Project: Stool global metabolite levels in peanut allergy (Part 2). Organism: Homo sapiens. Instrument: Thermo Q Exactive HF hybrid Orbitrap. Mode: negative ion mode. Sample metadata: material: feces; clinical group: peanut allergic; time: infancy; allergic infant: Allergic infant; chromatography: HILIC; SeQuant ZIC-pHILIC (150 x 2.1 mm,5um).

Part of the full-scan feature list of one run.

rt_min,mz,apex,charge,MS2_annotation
10.29,191.0193,4.2e6,1,
10.29,129.0184,4.0e6,1,
10.38,217.0481,4.0e5,1,
10.43,131.0343,3.5e5,1,
10.45,181.0712,6.4e6,1,
10.45,308.0990,3.6e6,1,
10.48,219.0508,1.6e6,1,
10.48,207.0507,7.5e5,-,
10.48,221.0663,5.0e5,1,
10.48,347.1194,3.1e5,1,
10.48,285.1093,3.1e5,1,
10.52,205.0350,1.7e6,1,
10.57,165.0024,6.2e5,-,
10.57,345.1038,3.4e5,-,
10.59,281.0878,5.9e5,1,
10.59,174.0403,3.2e5,-,
10.64,165.0011,9.2e5,1,
10.64,338.0777,4.5e5,-,
10.64,187.0219,4.2e5,-,
10.66,165.0398,1.1e8,1,
10.66,331.0885,8.0e6,1,
10.66,339.0740,3.0e6,1,
10.66,369.0285,9.5e5,-,
10.71,189.0400,1.4e6,1,
10.71,217.0262,7.1e5,-,
10.71,230.0125,4.7e5,1,
10.71,404.1125,3.6e5,1,
10.73,175.0606,8.9e6,1,
10.75,165.0782,6.4e5,-,
10.77,403.1095,4.1e6,-,
10.77,237.0615,3.5e6,1,
10.80,163.0608,1.2e6,1,
10.80,147.0293,3.6e5,-,
10.80,357.0674,3.2e5,1,
10.80,201.0401,3.2e5,1,
10.82,284.1253,2.1e6,1,C12H18N3O5-
10.82,255.0721,1.6e6,1,C8H15O9-
10.82,189.0765,4.1e5,1,
10.85,209.0663,1.8e6,1,C7H13O7-
10.85,251.0771,3.9e5,1,
10.87,433.1198,7.2e5,1,
10.87,429.0884,3.5e5,1,
10.89,118.0499,8.5e6,1,
10.92,191.0193,1.7e7,1,
10.92,387.0780,3.5e5,1,
10.94,232.0825,1.8e6,1,
10.98,195.0506,2.8e7,1,
10.98,154.0614,6.6e6,1,
10.98,261.0616,8.4e5,1,
11.00,177.0399,7.9e6,1,
11.00,163.0730,6.5e5,-,
11.00,159.0294,4.9e5,-,
11.03,130.0501,8.9e5,1,
11.12,165.0188,5.1e6,1,
11.12,121.0287,4.1e5,1,
11.14,122.0017,3.7e5,-,
11.17,218.0667,9.1e5,1,
11.17,187.0608,3.9e5,-,
11.17,262.1043,3.6e5,1,
11.19,245.0124,8.6e5,1,
11.19,262.0932,5.2e5,1,
11.22,88.0393,1.1e7,1,
11.22,113.0235,5.7e5,-,
11.24,193.0349,8.2e6,1,
11.24,323.0622,6.5e6,1,
11.24,369.1039,1.7e6,1,
11.24,101.0234,4.9e5,-,
11.24,242.0516,3.9e5,1,
11.26,211.0820,1.2e6,1,
11.36,161.0448,4.0e6,1,
11.38,188.0560,4.3e7,1,
11.42,124.0064,3.7e6,-,
11.48,365.1352,3.6e5,1,
11.50,100.9846,8.2e5,-,
11.53,187.1086,4.2e5,1,
11.55,175.0606,1.6e6,1,
11.55,175.0244,6.7e5,1,
11.58,309.0827,3.4e5,-,
11.67,94.9795,5.8e6,-,
11.67,200.0560,1.1e6,1,C8H10NO5-
11.72,110.9842,1.2e7,1,
11.72,78.9580,1.9e6,-,
11.72,173.0928,3.5e5,-,
11.74,146.0450,3.4e7,1,
11.74,131.0341,1.5e6,-,
11.74,152.0590,9.3e5,-,
11.74,168.0272,7.7e5,1,
11.74,217.0350,5.3e5,1,
11.74,128.0345,4.5e5,-,
11.74,258.0384,4.5e5,-,
11.74,223.0278,3.3e5,1,
11.76,262.1044,3.9e5,1,
11.82,177.0399,1.5e6,1,
11.82,339.0929,4.2e5,1,
11.85,174.0401,1.7e7,1,
11.87,186.0403,1.8e6,1,
11.90,137.0398,4.0e5,-,
11.92,102.0550,1.9e7,1,
11.92,187.0243,8.1e6,1,
11.92,161.0448,3.7e6,1,
